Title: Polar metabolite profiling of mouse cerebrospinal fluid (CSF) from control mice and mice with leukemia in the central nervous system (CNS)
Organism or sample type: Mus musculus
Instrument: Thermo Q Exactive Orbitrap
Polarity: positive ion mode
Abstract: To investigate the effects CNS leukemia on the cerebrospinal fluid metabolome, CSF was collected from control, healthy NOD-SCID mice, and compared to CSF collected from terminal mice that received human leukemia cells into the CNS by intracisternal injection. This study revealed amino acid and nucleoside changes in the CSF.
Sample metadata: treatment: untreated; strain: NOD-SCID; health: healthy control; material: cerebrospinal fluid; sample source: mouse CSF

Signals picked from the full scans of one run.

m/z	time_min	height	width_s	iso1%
163.067	2.99	5.5e5	10	-
250.128	2.99	5.1e5	37	-
235.118	2.99	5.1e5	27	-
341.125	2.99	4.6e5	29	-
470.296	2.99	4.1e5	16	-
257.149	2.99	4.0e5	37	-
467.006	2.99	3.9e5	19	-
204.050	2.99	3.6e5	13	-
173.081	2.99	3.2e5	13	-
280.138	2.99	3.1e5	16	-
278.111	2.99	3.1e5	11	-
367.078	2.99	3.0e5	24	-
115.095	2.99	2.4e5	6	-
273.155	3.02	2.0e6	26	-
182.081	3.02	1.9e6	62	-
239.175	3.02	1.9e6	18	-
209.092	3.02	1.6e6	24	-
227.066	3.02	1.6e6	29	-
267.097	3.02	1.5e6	27	-
294.054	3.02	1.4e6	59	-
297.161	3.02	9.7e5	13	-
314.180	3.02	9.6e5	21	-
156.078	3.02	9.2e5	16	-
193.097	3.02	6.2e5	29	-
155.087	3.02	4.4e5	18	-
268.012	3.02	4.3e5	11	-
268.165	3.02	4.0e5	37	-
203.091	3.02	3.9e5	18	-
178.107	3.02	3.4e5	10	-
289.188	3.02	2.9e5	8	-
177.095	3.02	2.9e5	14	-
229.081	3.02	2.8e5	21	-
241.165	3.05	1.4e6	21	-
177.066	3.05	1.4e6	18	-
761.991	3.05	1.2e6	24	33
265.070	3.05	1.2e6	13	-
299.123	3.05	1.0e6	24	-
301.186	3.05	1.0e6	27	-
208.108	3.05	8.5e5	56	-
184.097	3.05	7.6e5	51	-
